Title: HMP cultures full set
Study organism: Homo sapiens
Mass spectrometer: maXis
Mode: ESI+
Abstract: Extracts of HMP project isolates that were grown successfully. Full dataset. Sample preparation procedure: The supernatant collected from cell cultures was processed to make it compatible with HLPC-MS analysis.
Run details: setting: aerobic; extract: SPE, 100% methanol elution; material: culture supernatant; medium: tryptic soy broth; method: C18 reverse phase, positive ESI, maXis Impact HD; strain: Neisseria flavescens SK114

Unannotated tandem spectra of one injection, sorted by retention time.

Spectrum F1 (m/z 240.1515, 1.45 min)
           ProductMz    RelativeIntensity
=========================================
             86.0894                  999
            102.0498                   36
            110.0654                  312
            156.0730                  652
            157.0743                   43
            166.0593                   68
            190.1324                   32
            199.1791                  171
            207.1212                   62
            211.1382                   45
            224.7479                   62
            235.1170                  187
            236.1197                   50
            240.1501                   59

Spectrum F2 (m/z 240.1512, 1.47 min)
           ProductMz    RelativeIntensity
=========================================
             84.0354                   61
             84.0746                   34
             86.0899                  999
             87.0932                   36
            110.0662                  402
            111.0664                   72
            116.0640                   56
            156.0734                  715
            166.0577                   97
            167.0601                   60
            178.1301                   44
            184.1067                   57
            187.0538                   36
            199.1804                  217
            205.0587                   58
            211.1470                   80
            217.0604                   32
            224.7500                   43
            225.0938                   35
            234.0679                   32
            235.1176                  174

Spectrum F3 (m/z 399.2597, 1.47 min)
           ProductMz    RelativeIntensity
=========================================
             86.0894                  177
            147.0710                   31
            185.1631                  116
            187.1050                  999
            188.1096                   82
            213.1596                   65
            217.1162                   30
            244.1256                   31
            286.1420                   31
            371.6909                   41

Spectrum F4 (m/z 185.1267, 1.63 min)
           ProductMz    RelativeIntensity
=========================================
             86.0894                  306
             91.9420                   27
             96.9056                   31
            112.1082                   59
            113.0972                   37
            114.0362                   46
            114.0687                   46
            114.0873                   89
            129.0603                   57
            136.9494                   26
            136.9890                   54
            139.0306                   46
            140.1038                  192
            141.1428                   43
            152.0773                   20
            156.1208                   47
            157.1333                   49
            158.1351                   24
            160.9668                   34
            161.9696                   30
            170.0764                   20
            185.1257                  999

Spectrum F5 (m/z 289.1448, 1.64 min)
           ProductMz    RelativeIntensity
=========================================
             84.0353                  178
             84.0756                  175
             86.0888                  106
             88.0319                  113
            103.0478                  110
            106.0433                  117
            120.0747                  604
            129.0981                  999
            130.0616                  317
            131.0657                  113
            132.0809                  138
            144.1192                  123
            157.0962                  223
            159.0868                  205
            170.0604                  143
            188.0685                  215
            199.0732                  111
            208.1413                  104
            234.1405                  146
            235.1177                  120
            245.1275                  290
            257.1441                  407

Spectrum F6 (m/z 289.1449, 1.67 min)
           ProductMz    RelativeIntensity
=========================================
             84.0724                  168
             86.0915                  162
            106.0453                  519
            115.0841                  260
            116.0659                  227
            120.0772                  334
            121.0803                  184
            129.0968                  312
            130.0638                  891
            132.0999                  168
            139.0825                  305
            159.0878                  364
            169.0788                  287
            188.0720                  234
            195.1092                  404
            199.0721                  177
            217.0776                  287
            234.1424                  207
            245.1300                  521
            248.1429                  249
            257.1465                  999
            270.1087                  164

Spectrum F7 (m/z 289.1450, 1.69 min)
           ProductMz    RelativeIntensity
=========================================
             84.0373                  741
             84.0727                  417
             86.0902                  494
            106.0442                  494
            110.0664                  300
            115.0799                  290
            116.0668                  226
            120.0769                  960
            126.0503                  226
            129.0969                  395
            130.0618                  840
            132.0753                  226
            159.0848                  268
            163.1190                  208
            170.0576                  364
            188.0688                  636
            199.0674                  275
            212.1382                  417
            217.0818                  244
            217.1302                  311
            234.1351                  212
            257.1471                  999

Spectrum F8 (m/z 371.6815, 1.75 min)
           ProductMz    RelativeIntensity
=========================================
             76.0315                  109
             84.0373                   69
             86.0903                  236
            121.0591                   60
            129.1012                  126
            130.0435                   72
            136.0725                  999
            137.0689                   99
            147.0419                   77
            159.1024                   94
            188.1025                   69
            200.1462                   70
            233.1334                   64
            239.1021                  149
            240.1095                   56
            252.1362                   77
            274.1117                   60
            275.1547                   92
            292.1793                  116
            303.1013                   60
            320.1766                  164
            321.1782                   69

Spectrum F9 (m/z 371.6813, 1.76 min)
           ProductMz    RelativeIntensity
=========================================
             86.0859                   75
             91.0480                  111
            112.0810                  158
            119.0448                  114
            120.0751                  104
            136.0716                  999
            138.0752                  107
            157.1015                  155
            188.1065                  122
            195.1190                   72
            199.1796                   97
            209.1146                  114
            230.1248                   88
            239.1032                  123
            244.1288                  120
            252.1404                   87
            275.1582                   90
            292.1769                  192
            303.1440                   98
            313.1622                   73
            320.1705                  257
            352.1483                   78

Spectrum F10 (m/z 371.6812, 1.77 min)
           ProductMz    RelativeIntensity
=========================================
             76.0311                   64
             84.0368                   84
             84.0762                   54
             86.0894                  222
            110.0647                   62
            119.0430                   89
            124.0826                   65
            129.0971                   55
            130.0451                   57
            136.0709                  999
            137.0735                   75
            188.0675                   72
            188.1012                   85
            209.1158                   75
            233.1272                  111
            252.1422                   79
            255.1050                   53
            260.1389                   50
            272.1383                   65
            275.1496                  108
            292.1733                  109
            320.1705                  179

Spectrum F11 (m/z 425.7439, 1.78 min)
           ProductMz    RelativeIntensity
=========================================
             83.0547                  196
             84.0388                  337
             84.0728                  413
             86.0889                  987
             87.0917                  170
            102.0508                  182
            110.0658                  422
            111.0689                  188
            116.0653                  999
            129.0986                  806
            131.1133                  442
            176.1165                  229
            227.1037                  176
            242.1495                  407
            244.1297                  199
            247.0806                  220
            253.1343                  334
            345.7057                  193
            360.1935                  354
            360.6901                  246
            369.2036                  258
            425.7471                  788

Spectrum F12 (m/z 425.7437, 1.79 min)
           ProductMz    RelativeIntensity
=========================================
             84.0736                  140
             86.0902                  999
            110.0662                  285
            116.0652                  382
            120.0731                   73
            129.0984                  317
            131.1140                  193
            176.1147                   67
            211.1396                   82
            225.1219                  127
            226.1163                   88
            242.1455                   88
            253.1299                   82
            319.1606                   71
            360.2083                   70
            360.6867                  188
            368.7152                   84
            369.2072                  110
            377.2163                  141
            408.2250                  128
            408.7307                   98
            425.7461                  609

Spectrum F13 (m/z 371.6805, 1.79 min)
           ProductMz    RelativeIntensity
=========================================
             76.0327                  122
             84.0738                  118
             86.0893                  137
             91.0488                  103
            110.0656                   72
            112.0805                   62
            119.0418                  116
            136.0716                  999
            156.0740                  117
            157.1058                   92
            195.1162                  112
            213.0838                   72
            223.1074                   62
            233.1291                   78
            239.1037                  103
            275.1544                  101
            292.1796                  145
            307.1194                  101
            320.1747                  106
            322.1987                   70
            354.1573                   67
            355.1778                   72

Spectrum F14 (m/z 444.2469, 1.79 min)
           ProductMz    RelativeIntensity
=========================================
             84.0365                  118
             86.0886                  301
            102.0487                  264
            128.1033                  500
            130.0469                  175
            133.0582                  154
            136.0685                  102
            147.0714                   95
            157.0968                   81
            157.1331                  195
            185.1249                  191
            195.1099                  169
            199.1074                   99
            213.1214                  999
            214.1243                  123
            241.0843                   93
            244.1297                  113
            284.1931                  147
            289.1409                  112
            312.1921                  284
            427.2276                  158
            444.2479                  205

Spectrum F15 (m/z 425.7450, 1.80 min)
           ProductMz    RelativeIntensity
=========================================
             84.0391                  269
             84.0740                  212
             86.0897                  999
            102.0507                  189
            110.0670                  495
            116.0654                  853
            120.0777                  173
            129.0966                  315
            130.0840                  186
            131.1116                  269
            136.0713                  153
            156.0757                  173
            166.0606                  173
            226.1215                  219
            229.1162                  163
            242.1461                  332
            253.1339                  186
            360.1946                  222
            360.6930                  339
            369.1977                  312
            377.7046                  179
            425.7484                  418

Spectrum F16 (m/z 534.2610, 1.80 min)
           ProductMz    RelativeIntensity
=========================================
             84.0387                  116
             86.0909                  124
            110.0687                  118
            120.0434                  435
            129.1026                  131
            141.0648                  120
            148.0415                  247
            156.0729                  126
            181.0947                  105
            195.0770                  135
            229.1528                  999
            230.1551                  118
            242.1158                  111
            263.1047                  118
            288.1007                  394
            306.1104                  697
            376.1927                  317
            403.1619                  105
            417.1364                  133
            470.2577                  137
            516.2557                  189
            534.2677                  677

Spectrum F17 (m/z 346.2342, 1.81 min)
           ProductMz    RelativeIntensity
=========================================
             84.0738                  207
             86.0895                  999
            110.0658                  139
            130.0997                  107
            161.0848                   94
            181.1310                   90
            199.1781                  956
            200.1317                   96
            207.0477                  143
            215.1367                  237
            225.0725                   87
            226.0660                  102
            227.1090                   87
            227.1744                  551
            228.1775                  109
            233.1480                  128
            281.1099                  105
            315.1599                   92
            327.1382                  188
            328.1868                  100
            328.2250                  130
            335.6857                  109

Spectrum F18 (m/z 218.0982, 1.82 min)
           ProductMz    RelativeIntensity
=========================================
             87.0758                   75
             97.0583                  117
            110.9704                   83
            111.9689                   98
            113.0321                  304
            115.0244                   65
            115.0704                  181
            122.0359                  397
            128.9828                  148
            141.0249                   73
            146.9950                   98
            156.0331                   67
            161.0113                  139
            161.0624                  576
            170.0662                  999
            171.0326                  115
            171.0688                   71
            179.0225                   96
            179.0617                  179
            189.0438                  204
            197.0630                   96
            207.0524                  587

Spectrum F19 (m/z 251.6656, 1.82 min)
           ProductMz    RelativeIntensity
=========================================
             84.0746                  449
             86.0906                  999
             87.0921                  305
             95.0799                   95
            102.1061                  118
            109.0700                  174
            121.0800                  102
            123.0488                   98
            129.0992                  835
            130.1087                  105
            136.9511                  144
            148.0589                   98
            156.0678                  115
            159.0988                  102
            190.0871                   98
            204.1148                  167
            206.1215                  190
            214.1933                  121
            216.1268                  128
            233.1193                  151
            242.1848                  269
            250.1265                  190

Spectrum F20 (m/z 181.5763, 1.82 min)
           ProductMz    RelativeIntensity
=========================================
             87.0935                  242
             90.9414                  305
             97.9613                  315
            104.9612                  294
            113.0295                  242
            123.0377                  441
            125.0656                  347
            127.0446                  263
            128.9687                  284
            132.0060                  389
            135.0876                  315
            136.0725                  410
            139.0779                  263
            141.9527                  557
            145.0727                  263
            153.1057                  589
            153.1333                  326
            159.9590                  305
            165.0537                  284
            170.0684                  999
            176.0153                  263
            178.0544                  473

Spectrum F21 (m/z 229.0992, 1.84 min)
           ProductMz    RelativeIntensity
=========================================
             84.0377                   39
            125.0657                  226
            153.0992                   85
            181.0944                  999
            182.0985                   85
            229.0988                  512

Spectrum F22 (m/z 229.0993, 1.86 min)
           ProductMz    RelativeIntensity
=========================================
            125.0663                  275
            153.0982                   95
            181.0948                  999
            182.0976                   79
            229.0996                  549

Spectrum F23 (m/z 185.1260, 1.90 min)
           ProductMz    RelativeIntensity
=========================================
             86.0898                  492
            112.1069                   77
            114.0853                   36
            128.0550                   23
            140.1044                   79
            157.1326                  134
            170.0463                   19
            185.1263                  999

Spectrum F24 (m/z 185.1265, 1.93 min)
           ProductMz    RelativeIntensity
=========================================
             86.0900                  374
             87.0935                   15
            112.1067                   81
            114.0859                   52
            140.1031                   70
            157.1303                  168
            158.1354                   13
            185.1265                  999

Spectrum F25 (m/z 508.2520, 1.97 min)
           ProductMz    RelativeIntensity
=========================================
             83.0521                   18
             86.0898                   57
            110.0662                  357
            111.0705                   29
            120.0751                   20
            136.0732                   28
            156.0722                   21
            169.0947                   20
            209.1012                   25
            218.0898                   30
            227.1127                  108
            263.1372                   28
            265.1169                   28
            314.1722                   21
            391.2098                   70
            419.2051                  115
            420.2047                   18
            437.2076                   19
            490.2404                   25
            505.2445                   28
            506.2645                   19
            508.2545                  999

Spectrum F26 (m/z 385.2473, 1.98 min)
           ProductMz    RelativeIntensity
=========================================
             84.0366                   94
             86.0896                  199
             98.0543                   45
            101.0657                   75
            110.0664                  340
            155.0911                  102
            169.1311                  197
            183.1482                  265
            189.1232                  154
            197.1270                  355
            211.1425                  173
            217.1188                  108
            237.1254                   54
            259.1363                   63
            266.1269                  133
            286.1776                  999
            287.1812                  167
            310.2148                   80
            315.1542                  130
            363.1783                  183
            363.6842                   92
            385.2470                  704

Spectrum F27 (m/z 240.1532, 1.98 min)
           ProductMz    RelativeIntensity
=========================================
             82.0573                   32
             84.0375                  245
             86.0899                  999
            110.0672                  518
            116.0620                   76
            120.0561                   36
            132.0853                   44
            166.0584                   83
            177.0602                   44
            178.1282                   71
            190.1290                   38
            197.1295                  232
            205.0858                   33
            206.1299                   48
            217.1467                  111
            223.1567                  175
            224.1612                   72
            225.1208                  193
            229.1512                   84
            234.1230                   85
            235.1170                   47
            236.1436                   33

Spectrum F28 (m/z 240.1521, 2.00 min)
           ProductMz    RelativeIntensity
=========================================
             84.0388                  285
             86.0897                  999
             93.0371                   53
             94.0467                   54
             95.0532                   71
             97.0243                   50
            110.0658                  717
            116.0626                   57
            125.0652                   57
            138.0595                   93
            141.0634                   48
            166.0594                  330
            178.1342                  102
            190.1198                   69
            197.1260                   82
            223.1517                   76
            225.1220                  101
            229.1520                   68
            234.1219                  213
            235.1183                  268
            236.1267                   74
            240.1513                  111

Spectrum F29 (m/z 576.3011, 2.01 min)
           ProductMz    RelativeIntensity
=========================================
            101.0648                   86
            110.0658                  304
            120.0753                  137
            155.0885                  260
            213.1225                  133
            216.1231                   91
            217.1191                  376
            235.1182                  214
            245.1267                  135
            249.0991                  110
            266.1250                  299
            314.1707                  999
            315.1723                  172
            331.1628                  150
            363.1762                  166
            419.7198                  262
            420.2219                  132
            428.2143                  181
            468.2458                  141
            468.7479                  115
            573.3112                   79
            576.2997                  524

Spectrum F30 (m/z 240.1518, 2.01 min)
           ProductMz    RelativeIntensity
=========================================
             81.0356                   88
             83.0538                   64
             84.0374                  183
             86.0893                  999
             87.0901                   81
             93.0402                   77
            110.0655                  723
            111.0647                   44
            116.0656                  229
            122.0701                   45
            125.0709                   65
            152.1066                   56
            166.0582                  307
            167.0591                   51
            169.1342                   41
            178.1301                  133
            197.1253                  133
            207.1640                   95
            223.1548                  183
            234.1240                  183
            235.1191                  103
            240.1532                   44

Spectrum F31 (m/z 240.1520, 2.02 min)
           ProductMz    RelativeIntensity
=========================================
             83.0551                   41
             84.0390                   96
             84.0742                   75
             86.0903                  999
             87.0945                   85
            110.0661                  693
            111.0709                   96
            116.0655                   55
            129.0976                   32
            133.0751                   32
            138.0605                   61
            166.0586                  242
            177.0658                   46
            178.1301                   35
            190.1348                   77
            197.1266                   42
            199.1768                   33
            223.1538                   95
            224.1530                   59
            225.1211                   43
            234.1226                  156
            235.1198                  145

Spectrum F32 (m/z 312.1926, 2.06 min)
           ProductMz    RelativeIntensity
=========================================
             84.0758                   55
             86.0897                  124
             95.0557                   34
            110.0698                   66
            120.0764                  134
            122.0924                   81
            136.0714                   84
            139.1194                  719
            140.1228                  133
            153.1021                   58
            167.1152                  503
            168.1186                   85
            169.1274                   46
            171.1087                   44
            195.1107                  999
            196.1049                   52
            208.0971                   50
            263.1411                   39
            266.1228                   46
            284.1982                  177
            285.1961                   42
            294.1828                   45

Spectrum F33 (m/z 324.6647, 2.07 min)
           ProductMz    RelativeIntensity
=========================================
             84.0746                  270
             86.0899                  530
            110.0659                  163
            116.0660                  842
            120.0761                  424
            127.0812                  207
            129.0977                  331
            130.0607                  243
            138.0518                  407
            159.0876                  298
            183.1483                  999
            185.1646                  361
            188.0680                  430
            211.1455                  784
            212.1420                  270
            213.1587                  285
            257.1458                  214
            271.1461                  209
            293.1690                  259
            302.1510                  623
            303.1577                  160
            324.6636                  277

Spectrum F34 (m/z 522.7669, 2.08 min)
           ProductMz    RelativeIntensity
=========================================
             84.0358                  130
             84.0748                  284
             86.0898                  836
            102.0491                  102
            129.0975                  337
            131.1125                  224
            148.0580                  219
            157.0947                  146
            185.0911                  220
            235.0919                  279
            239.1495                  110
            240.1355                  115
            242.1507                  285
            314.1358                  140
            332.1468                  999
            333.1508                  193
            356.1871                  214
            356.6943                   85
            391.7264                  130
            405.7197                   93
            472.2428                  244
            522.7642                  299

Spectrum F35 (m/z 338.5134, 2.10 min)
           ProductMz    RelativeIntensity
=========================================
             83.0527                   91
             84.0737                  451
            102.0498                   71
            104.0480                  117
            110.0659                  999
            120.0758                  216
            129.0977                  269
            130.0821                  137
            147.1090                  284
            155.0882                   83
            184.1060                   81
            217.1308                  138
            226.1268                  186
            226.1512                   77
            240.1246                  114
            244.1649                  881
            245.1306                   80
            245.1664                   94
            266.1619                   77
            274.1533                  101
            298.1563                   83
            312.1509                  141

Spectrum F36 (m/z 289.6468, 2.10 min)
           ProductMz    RelativeIntensity
=========================================
             84.0362                  546
             84.0742                  173
             86.0890                  999
            106.0451                  309
            120.0402                  129
            120.0746                  547
            121.0786                  135
            129.0983                  406
            130.0600                  530
            147.0724                  122
            153.0653                  119
            185.0914                  105
            195.1050                  159
            199.0671                  131
            212.1349                  120
            217.0824                  237
            217.1326                  176
            229.1542                   98
            244.1297                  381
            245.1302                  529
            246.1254                  141
            288.1378                  118

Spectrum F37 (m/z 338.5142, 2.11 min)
           ProductMz    RelativeIntensity
=========================================
             83.0533                   74
             84.0379                   62
             84.0740                  415
            104.0474                   98
            110.0661                  999
            120.0761                  186
            129.0982                  228
            130.0823                  156
            147.1089                  217
            155.0896                   67
            184.1070                   69
            217.1324                  133
            226.1278                  208
            226.1539                  101
            240.1271                  138
            244.1651                  876
            245.1306                   69
            245.1669                  106
            266.1615                  105
            274.1544                  100
            298.1561                   92
            312.1533                  117

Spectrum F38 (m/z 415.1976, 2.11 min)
           ProductMz    RelativeIntensity
=========================================
             91.0486                   43
            119.0430                  119
            136.0719                  999
            137.0770                   75
            157.0940                   42
            169.1308                   46
            171.1114                   63
            185.0917                   86
            195.1123                   40
            197.1244                   60
            209.1036                   58
            227.1127                  299
            239.1019                  119
            244.1402                  138
            282.1506                   41
            296.1502                   44
            338.8456                   41
            354.6768                   49
            355.1779                   41
            363.6829                   42
            379.2086                   43
            407.2054                  136

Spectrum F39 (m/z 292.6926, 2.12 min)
           ProductMz    RelativeIntensity
=========================================
             84.0374                   89
             84.0735                  403
             86.0895                  999
            102.0511                  165
            110.0655                  150
            115.0834                   62
            120.0752                  163
            129.0989                  532
            130.0456                  164
            147.0726                  219
            169.1304                   66
            197.1268                   63
            206.1542                   99
            210.1610                   65
            227.1020                  335
            228.1706                   96
            242.1837                  116
            244.1267                  748
            245.1284                   99
            254.1549                   60
            256.1640                  116
            284.1793                   59

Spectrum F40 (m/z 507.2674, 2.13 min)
           ProductMz    RelativeIntensity
=========================================
             84.0744                   86
            110.0660                  354
            120.0769                   26
            129.0978                   85
            130.0815                   30
            136.0718                   23
            147.1099                   49
            155.0900                   27
            226.1550                   38
            244.1650                  259
            245.1680                   44
            248.1500                   36
            266.1609                  113
            371.6895                   35
            377.1946                   45
            385.6893                   24
            395.2039                   37
            420.2182                   24
            434.2139                   24
            438.7361                   35
            498.2572                   25
            507.2674                  999

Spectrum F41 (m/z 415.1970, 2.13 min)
           ProductMz    RelativeIntensity
=========================================
             84.0730                   91
             86.0888                  216
             91.0481                   85
            110.0668                  254
            129.0978                   82
            136.0718                  999
            137.0751                  101
            171.1098                   97
            181.0968                  111
            195.1125                  104
            199.1064                   81
            226.1261                   61
            227.1128                  237
            239.1031                  135
            244.1626                  158
            273.1456                   71
            287.1470                   61
            298.1744                  101
            312.1529                   71
            338.8478                  448
            339.1829                  111
            407.2037                  119

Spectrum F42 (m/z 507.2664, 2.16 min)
           ProductMz    RelativeIntensity
=========================================
             84.0736                   84
            110.0657                  372
            111.0677                   32
            120.0754                   76
            129.0974                  101
            147.1096                   63
            181.0947                  147
            226.1527                   40
            229.0999                   75
            244.1648                  285
            245.1681                   59
            248.1472                   34
            259.1054                   54
            266.1600                   93
            277.1164                   46
            371.6880                   46
            377.1950                   42
            385.6855                   31
            420.2159                   29
            434.2128                   32
            438.7376                   28
            507.2658                  999

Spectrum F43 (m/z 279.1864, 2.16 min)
           ProductMz    RelativeIntensity
=========================================
             84.0370                  129
             84.0736                  409
             86.0900                  271
            110.0657                   38
            116.0654                  999
            117.0678                   62
            120.0765                  185
            121.0782                   61
            129.0981                  633
            156.0741                   32
            183.1456                   50
            185.1626                   67
            197.1632                   30
            199.1495                   40
            208.1579                   57
            212.1392                   41
            230.1492                  341
            231.1502                   53
            232.1189                   40
            256.1689                   75
            260.1117                   59
            270.1805                   59

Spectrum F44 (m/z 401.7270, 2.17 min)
           ProductMz    RelativeIntensity
=========================================
             84.0739                  311
            115.0814                   33
            129.0975                  121
            130.0455                   91
            136.0715                  155
            147.0727                  281
            155.1142                   43
            181.1310                   50
            183.1466                   60
            200.1374                   44
            227.1013                  134
            233.1279                   61
            244.1279                  999
            245.1315                  122
            261.1230                   87
            266.1676                   34
            271.2112                   39
            281.1966                   72
            282.1818                   32
            299.2074                  242
            300.2116                   33
            396.2610                   92

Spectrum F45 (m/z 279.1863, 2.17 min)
           ProductMz    RelativeIntensity
=========================================
             84.0359                   85
             84.0739                  452
             86.0900                  274
            110.0656                   51
            116.0655                  999
            117.0700                  102
            120.0741                  123
            121.0811                   37
            129.0982                  668
            130.1001                   53
            156.0741                   37
            185.1606                   35
            197.1633                   42
            208.1582                   36
            210.1582                   46
            212.1374                   70
            228.1696                   49
            230.1489                  310
            231.1500                   40
            232.1158                   64
            256.1647                   91
            260.1090                   43

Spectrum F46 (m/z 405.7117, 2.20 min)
           ProductMz    RelativeIntensity
=========================================
             84.0372                   50
             84.0738                   88
             86.0902                   44
             91.0479                  117
            110.0668                   36
            119.0442                  122
            120.0759                  101
            129.0979                  179
            130.0458                   73
            136.0716                  999
            137.0755                   92
            147.0401                  123
            147.0732                  138
            181.0955                  133
            227.1018                   52
            239.1469                   43
            240.1332                   39
            244.1281                  370
            245.1329                   45
            292.1301                   58
            391.1987                   73
            405.7115                   48

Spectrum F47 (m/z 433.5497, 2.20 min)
           ProductMz    RelativeIntensity
=========================================
             84.0378                  340
             86.0895                  606
            101.0643                  152
            110.0664                  424
            165.0755                  114
            183.1456                  112
            207.1200                  127
            217.1171                  447
            221.1012                  268
            235.1180                  119
            266.1245                  123
            285.1004                  208
            296.1594                  159
            310.1411                  152
            314.1702                  302
            319.8273                  115
            332.6527                  111
            374.1714                  134
            388.1698                  999
            388.6691                  429
            389.1740                  115
            413.1666                  116

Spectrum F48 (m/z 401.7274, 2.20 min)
           ProductMz    RelativeIntensity
=========================================
             84.0371                  117
             84.0740                  323
             86.0893                  129
             91.0478                  171
            102.0485                   43
            110.0658                   82
            119.0444                  169
            120.0749                  105
            129.0977                  277
            130.0447                  155
            136.0715                  999
            147.0394                   92
            147.0733                  202
            157.1314                   45
            181.0967                  104
            219.1327                   47
            227.1024                  102
            239.1505                   53
            244.1289                  522
            245.1311                   55
            292.1304                   40
            299.2056                   53

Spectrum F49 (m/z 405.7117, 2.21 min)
           ProductMz    RelativeIntensity
=========================================
             84.0372                   57
             84.0739                   79
             86.0895                   73
             91.0478                  116
            101.0660                   42
            119.0440                   87
            120.0764                  105
            129.0979                  150
            130.0456                   79
            136.0716                  999
            137.0741                   96
            147.0411                  108
            147.0721                  132
            181.0947                  146
            227.1026                   38
            239.1506                   48
            244.1276                  367
            245.1295                   50
            292.1296                   42
            388.6851                   39
            391.2008                   66
            405.7115                   71

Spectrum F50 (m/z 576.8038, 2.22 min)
           ProductMz    RelativeIntensity
=========================================
            110.0660                  274
            120.0760                  301
            155.0897                  232
            207.1213                  102
            209.0908                  128
            217.1190                  699
            226.1181                  188
            235.1181                  218
            245.1285                  359
            249.0979                   84
            266.1249                  291
            314.1711                  971
            315.1740                  135
            331.1614                  324
            363.1788                  119
            419.7214                  248
            420.2217                  136
            428.2162                  395
            429.2159                   89
            468.2480                  137
            575.2830                  999
            576.8022                  331

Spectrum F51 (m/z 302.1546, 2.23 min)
           ProductMz    RelativeIntensity
=========================================
             84.0362                  640
             86.0880                  167
             98.0521                  129
            101.0629                  109
            102.0474                  101
            110.0644                  103
            115.0801                   89
            120.0721                   81
            126.0485                   88
            130.0419                  610
            136.0694                  999
            137.0697                  101
            147.0700                  172
            169.1270                  408
            197.1224                  883
            198.1279                  139
            215.1243                  124
            227.0984                  276
            233.1245                  396
            244.1223                  604
            245.1261                  133
            261.1169                  356

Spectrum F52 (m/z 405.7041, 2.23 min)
           ProductMz    RelativeIntensity
=========================================
             84.0356                   45
             84.0730                   64
             85.0206                   34
             86.0883                   92
             91.0454                   49
             97.0211                   42
            110.0637                   45
            119.0282                   37
            119.0427                   34
            120.0731                   89
            129.0951                  103
            130.0432                   32
            136.0558                  999
            137.0565                   89
            137.0728                   64
            147.0353                   37
            147.0679                   51
            181.0908                   51
            213.0097                   80
            244.1228                  234
            257.1516                   32
            404.1268                   99

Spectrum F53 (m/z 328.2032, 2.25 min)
           ProductMz    RelativeIntensity
=========================================
            169.1202                   88
            197.1148                  128
            229.1396                  999
            230.1421                  129
            328.2032                  219

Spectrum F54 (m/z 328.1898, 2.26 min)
           ProductMz    RelativeIntensity
=========================================
            169.1134                   89
            197.1065                  119
            229.1301                  999
            230.1330                  111
            328.1900                  248

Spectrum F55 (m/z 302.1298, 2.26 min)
           ProductMz    RelativeIntensity
=========================================
             84.0282                  549
             84.0657                  519
             86.0800                  789
            101.0548                  174
            104.0361                  169
            110.0551                  380
            116.0537                  306
            119.0290                  155
            120.0647                  532
            129.0844                  445
            130.0321                  642
            136.0557                  576
            147.0570                  174
            169.1120                  423
            197.1060                  999
            215.1077                  209
            227.0778                  466
            233.1037                  422
            244.1036                  665
            244.1404                  234
            261.0963                  316
            286.1218                  200

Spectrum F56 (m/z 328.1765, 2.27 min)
           ProductMz    RelativeIntensity
=========================================
            169.1067                   94
            197.0985                  127
            229.1212                  999
            230.1243                  117
            328.1767                  236

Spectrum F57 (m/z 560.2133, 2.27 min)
           ProductMz    RelativeIntensity
=========================================
             86.0772                  111
            140.0468                   62
            203.0713                  239
            217.0859                  999
            218.0893                   99
            231.0635                  252
            330.1547                   75
            344.1338                  106
            560.2120                   37

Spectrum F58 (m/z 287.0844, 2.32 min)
           ProductMz    RelativeIntensity
=========================================
             86.0670                   58
            110.0355                   49
            112.0520                   99
            113.0358                   42
            116.0345                  999
            117.0387                   74
            120.0437                  184
            127.0486                  114
            140.0429                   42
            142.0566                  309
            155.0375                   59
            156.0488                   63
            157.0629                   44
            169.0598                  115
            186.0826                  213
            197.0486                   71
            214.0713                  521
            215.0741                   42
            217.0724                   47

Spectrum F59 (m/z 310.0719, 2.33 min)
           ProductMz    RelativeIntensity
=========================================
             84.0480                  158
            104.0150                  784
            105.0171                   40
            106.0107                   40
            120.0387                  186
            129.0583                  110
            130.0418                  119
            147.0642                  190
            217.0654                  159
            226.0842                   92
            244.0896                  999
            245.0713                  142
            245.0862                  137
            286.0775                   79
            300.0777                   33

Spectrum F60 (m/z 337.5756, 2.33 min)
           ProductMz    RelativeIntensity
=========================================
             84.0118                   69
             86.0631                   96
            110.0335                   45
            115.0464                   46
            116.0306                   42
            120.0389                   94
            129.0589                   61
            130.0059                  162
            136.0301                  173
            143.0700                  909
            144.0726                  117
            147.0271                  216
            166.0313                   45
            171.0576                  338
            227.0328                  131
            229.0828                  135
            233.0544                  193
            244.0532                  999
            245.0545                  122
            261.0425                  167
            272.0509                  105
            301.0942                   44
